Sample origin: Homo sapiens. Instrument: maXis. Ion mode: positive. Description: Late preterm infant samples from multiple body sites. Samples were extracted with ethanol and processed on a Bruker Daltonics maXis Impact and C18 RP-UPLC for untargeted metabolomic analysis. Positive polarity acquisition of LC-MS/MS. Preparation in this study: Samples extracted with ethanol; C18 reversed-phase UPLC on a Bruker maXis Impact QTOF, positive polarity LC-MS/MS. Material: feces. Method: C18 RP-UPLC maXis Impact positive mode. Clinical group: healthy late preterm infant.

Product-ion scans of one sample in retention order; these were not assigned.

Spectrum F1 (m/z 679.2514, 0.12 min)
365.1361 (rel. int. 100)
337.1038 (rel. int. 52)
366.1391 (rel. int. 26)
338.1084 (rel. int. 8)

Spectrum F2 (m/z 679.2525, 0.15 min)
365.1363 (rel. int. 100)
337.1043 (rel. int. 58)
366.1390 (rel. int. 21)
338.1075 (rel. int. 10)

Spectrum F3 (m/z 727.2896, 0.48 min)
274.0920 (rel. int. 100)
292.1018 (rel. int. 29)
506.2457 (rel. int. 28)
167.0337 (rel. int. 24)
204.0866 (rel. int. 20)
197.0442 (rel. int. 18)
300.1192 (rel. int. 16)
399.1876 (rel. int. 15)
186.0763 (rel. int. 14)
256.0814 (rel. int. 13)
417.1967 (rel. int. 13)
275.0955 (rel. int. 12)
126.0555 (rel. int. 10)
318.1301 (rel. int. 10)
121.0294 (rel. int. 8)
179.0337 (rel. int. 7)
215.0555 (rel. int. 7)
214.0708 (rel. int. 7)

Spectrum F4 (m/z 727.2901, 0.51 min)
274.0920 (rel. int. 100)
292.1032 (rel. int. 33)
506.2459 (rel. int. 30)
197.0444 (rel. int. 22)
167.0342 (rel. int. 22)
204.0870 (rel. int. 20)
300.1187 (rel. int. 18)
275.0949 (rel. int. 16)
399.1872 (rel. int. 16)
318.1310 (rel. int. 15)
186.0757 (rel. int. 14)
256.0812 (rel. int. 14)
417.1992 (rel. int. 12)
121.0290 (rel. int. 11)
214.0708 (rel. int. 10)
179.0345 (rel. int. 9)
215.0542 (rel. int. 9)
507.2488 (rel. int. 9)

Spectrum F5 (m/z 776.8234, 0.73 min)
274.0923 (rel. int. 100)
605.3160 (rel. int. 33)
292.1037 (rel. int. 29)
204.0872 (rel. int. 21)
167.0341 (rel. int. 20)
197.0434 (rel. int. 18)
516.2662 (rel. int. 16)
275.0950 (rel. int. 16)
399.1863 (rel. int. 16)
606.3154 (rel. int. 14)
498.2581 (rel. int. 12)
256.0840 (rel. int. 11)
229.1187 (rel. int. 9)
121.0279 (rel. int. 9)
417.1997 (rel. int. 8)
186.0757 (rel. int. 8)
126.0560 (rel. int. 8)
179.0340 (rel. int. 7)

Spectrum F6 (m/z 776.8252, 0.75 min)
274.0923 (rel. int. 100)
605.3169 (rel. int. 38)
292.1024 (rel. int. 31)
167.0337 (rel. int. 19)
516.2679 (rel. int. 18)
197.0455 (rel. int. 17)
399.1872 (rel. int. 16)
275.0956 (rel. int. 15)
204.0861 (rel. int. 14)
256.0818 (rel. int. 12)
417.1973 (rel. int. 12)
606.3189 (rel. int. 12)
498.2539 (rel. int. 11)
186.0764 (rel. int. 9)
229.1191 (rel. int. 9)
215.0556 (rel. int. 8)
121.0289 (rel. int. 7)
126.0557 (rel. int. 7)

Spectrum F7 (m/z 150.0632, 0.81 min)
105.0357 (rel. int. 100)
95.0495 (rel. int. 34)
77.0406 (rel. int. 15)
106.0406 (rel. int. 8)

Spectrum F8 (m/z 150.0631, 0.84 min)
105.0353 (rel. int. 100)
95.0506 (rel. int. 36)
77.0412 (rel. int. 24)
106.0392 (rel. int. 6)

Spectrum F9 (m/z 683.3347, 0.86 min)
467.2499 (rel. int. 100)
437.2397 (rel. int. 73)
335.1977 (rel. int. 42)
449.2408 (rel. int. 40)
307.2021 (rel. int. 36)
277.1907 (rel. int. 34)
366.1407 (rel. int. 30)
468.2547 (rel. int. 27)
305.1856 (rel. int. 24)
365.1338 (rel. int. 21)
317.1853 (rel. int. 21)
230.1402 (rel. int. 20)
438.2411 (rel. int. 19)
196.1306 (rel. int. 18)
289.1917 (rel. int. 16)
338.1079 (rel. int. 15)
194.1188 (rel. int. 15)
337.1060 (rel. int. 14)

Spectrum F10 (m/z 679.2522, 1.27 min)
365.1369 (rel. int. 100)
337.1049 (rel. int. 60)
366.1408 (rel. int. 23)
338.1106 (rel. int. 6)

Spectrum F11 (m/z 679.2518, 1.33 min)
365.1368 (rel. int. 100)
337.1042 (rel. int. 53)
366.1401 (rel. int. 24)
338.1063 (rel. int. 9)

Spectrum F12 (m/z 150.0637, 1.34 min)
105.0356 (rel. int. 100)
95.0500 (rel. int. 34)
77.0401 (rel. int. 19)
106.0380 (rel. int. 7)

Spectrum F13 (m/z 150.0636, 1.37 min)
105.0361 (rel. int. 100)
95.0497 (rel. int. 31)
77.0403 (rel. int. 26)
106.0404 (rel. int. 11)

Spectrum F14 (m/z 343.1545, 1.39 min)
163.0763 (rel. int. 100)
105.0340 (rel. int. 95)
120.0819 (rel. int. 12)
164.0795 (rel. int. 11)
106.0374 (rel. int. 9)
207.1136 (rel. int. 8)

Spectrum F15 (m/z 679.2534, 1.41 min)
365.1371 (rel. int. 100)
337.1058 (rel. int. 49)
366.1402 (rel. int. 21)
338.1083 (rel. int. 11)

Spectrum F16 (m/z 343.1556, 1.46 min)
105.0344 (rel. int. 100)
163.0757 (rel. int. 98)
120.0817 (rel. int. 15)
164.0796 (rel. int. 12)
207.1112 (rel. int. 11)
144.0812 (rel. int. 7)
106.0370 (rel. int. 6)
130.0866 (rel. int. 6)
129.1026 (rel. int. 6)
149.0588 (rel. int. 6)
162.0889 (rel. int. 5)
305.1873 (rel. int. 5)
323.2008 (rel. int. 4)
187.1072 (rel. int. 4)
248.1589 (rel. int. 4)

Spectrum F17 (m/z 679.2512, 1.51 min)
365.1369 (rel. int. 100)
337.1043 (rel. int. 46)
366.1402 (rel. int. 18)
338.1113 (rel. int. 8)

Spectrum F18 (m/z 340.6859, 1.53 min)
105.0342 (rel. int. 100)
163.0764 (rel. int. 93)
120.0811 (rel. int. 45)
207.1139 (rel. int. 38)
338.1075 (rel. int. 21)
144.0816 (rel. int. 19)
130.0870 (rel. int. 14)
70.0676 (rel. int. 11)
162.0936 (rel. int. 11)
147.1133 (rel. int. 10)
208.1174 (rel. int. 9)
164.0818 (rel. int. 8)
84.0807 (rel. int. 8)
181.0970 (rel. int. 7)
121.0849 (rel. int. 7)
129.1019 (rel. int. 7)
248.1631 (rel. int. 7)
175.1152 (rel. int. 6)

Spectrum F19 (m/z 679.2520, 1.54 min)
365.1360 (rel. int. 100)
337.1065 (rel. int. 51)
366.1388 (rel. int. 20)
338.1082 (rel. int. 7)
446.2605 (rel. int. 4)

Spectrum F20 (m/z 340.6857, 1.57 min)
163.0762 (rel. int. 100)
105.0343 (rel. int. 99)
120.0815 (rel. int. 41)
207.1134 (rel. int. 32)
144.0814 (rel. int. 28)
162.0921 (rel. int. 28)
130.0875 (rel. int. 20)
147.1150 (rel. int. 19)
106.0384 (rel. int. 17)
338.1059 (rel. int. 16)
121.0863 (rel. int. 12)
70.0684 (rel. int. 12)
248.1629 (rel. int. 11)
84.0825 (rel. int. 10)
171.1162 (rel. int. 9)
164.0764 (rel. int. 8)
181.0984 (rel. int. 8)
175.1092 (rel. int. 7)

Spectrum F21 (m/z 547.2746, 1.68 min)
337.1050 (rel. int. 100)
338.1090 (rel. int. 16)
233.0800 (rel. int. 14)
233.1504 (rel. int. 8)
186.0872 (rel. int. 8)
187.0713 (rel. int. 6)
287.1342 (rel. int. 5)
315.1304 (rel. int. 5)

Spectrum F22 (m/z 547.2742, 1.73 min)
337.1058 (rel. int. 100)
338.1085 (rel. int. 19)
233.0786 (rel. int. 14)
244.0919 (rel. int. 5)
287.1339 (rel. int. 5)
186.0857 (rel. int. 4)
233.1500 (rel. int. 4)

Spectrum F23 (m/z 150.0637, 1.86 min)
105.0365 (rel. int. 100)
95.0504 (rel. int. 30)
77.0399 (rel. int. 26)
106.0422 (rel. int. 7)
150.0621 (rel. int. 4)

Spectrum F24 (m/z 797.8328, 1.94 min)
274.0938 (rel. int. 100)
316.1052 (rel. int. 45)
605.3191 (rel. int. 42)
292.1033 (rel. int. 33)
399.1898 (rel. int. 28)
179.0353 (rel. int. 26)
334.1129 (rel. int. 25)
167.0353 (rel. int. 23)
483.1585 (rel. int. 23)
516.2683 (rel. int. 22)
204.0891 (rel. int. 22)
417.2021 (rel. int. 16)
256.0798 (rel. int. 15)
498.2583 (rel. int. 15)
197.0436 (rel. int. 15)
229.1187 (rel. int. 13)
606.3320 (rel. int. 10)
275.0985 (rel. int. 10)

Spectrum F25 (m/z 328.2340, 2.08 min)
149.0602 (rel. int. 100)
105.0348 (rel. int. 43)
280.1664 (rel. int. 25)
326.1680 (rel. int. 7)
262.1526 (rel. int. 6)
197.0121 (rel. int. 5)

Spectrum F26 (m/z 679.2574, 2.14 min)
365.1374 (rel. int. 100)
337.1064 (rel. int. 66)
366.1400 (rel. int. 25)
338.1053 (rel. int. 11)

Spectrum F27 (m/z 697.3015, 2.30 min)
274.0934 (rel. int. 100)
446.2636 (rel. int. 43)
292.1035 (rel. int. 32)
167.0348 (rel. int. 28)
204.0874 (rel. int. 23)
219.1354 (rel. int. 21)
197.0438 (rel. int. 21)
428.2517 (rel. int. 21)
228.1351 (rel. int. 20)
275.0973 (rel. int. 18)
121.0294 (rel. int. 16)
329.1853 (rel. int. 16)
256.0835 (rel. int. 15)
186.0759 (rel. int. 11)
215.0573 (rel. int. 10)
447.2703 (rel. int. 10)
196.0618 (rel. int. 9)
138.0566 (rel. int. 8)

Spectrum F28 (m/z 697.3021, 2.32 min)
274.0935 (rel. int. 100)
292.1053 (rel. int. 36)
446.2650 (rel. int. 31)
167.0353 (rel. int. 22)
204.0875 (rel. int. 20)
228.1335 (rel. int. 17)
197.0456 (rel. int. 17)
428.2527 (rel. int. 17)
219.1344 (rel. int. 13)
329.1835 (rel. int. 13)
275.0977 (rel. int. 12)
186.0777 (rel. int. 10)
447.2674 (rel. int. 10)
215.0558 (rel. int. 9)
126.0564 (rel. int. 9)
256.0825 (rel. int. 9)
121.0287 (rel. int. 8)
179.0342 (rel. int. 7)

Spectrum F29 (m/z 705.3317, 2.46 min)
213.1247 (rel. int. 100)
274.0938 (rel. int. 60)
440.1870 (rel. int. 40)
412.1932 (rel. int. 31)
410.1780 (rel. int. 25)
494.2226 (rel. int. 21)
292.1047 (rel. int. 20)
204.0880 (rel. int. 20)
382.1823 (rel. int. 18)
327.1016 (rel. int. 17)
297.0917 (rel. int. 16)
186.0772 (rel. int. 16)
476.2098 (rel. int. 15)
167.0351 (rel. int. 14)
126.0552 (rel. int. 13)
365.1382 (rel. int. 12)
323.1967 (rel. int. 12)
144.0667 (rel. int. 12)

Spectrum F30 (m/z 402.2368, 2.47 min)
230.1402 (rel. int. 100)
323.1992 (rel. int. 82)
164.1082 (rel. int. 58)
212.1293 (rel. int. 51)
194.1187 (rel. int. 22)
196.1338 (rel. int. 21)
86.0980 (rel. int. 19)
371.2196 (rel. int. 18)
168.1026 (rel. int. 14)
277.1931 (rel. int. 14)
172.0731 (rel. int. 13)
210.1141 (rel. int. 11)
353.2089 (rel. int. 9)
128.1071 (rel. int. 9)
140.1077 (rel. int. 9)
135.0816 (rel. int. 7)
186.1138 (rel. int. 7)
127.0495 (rel. int. 7)
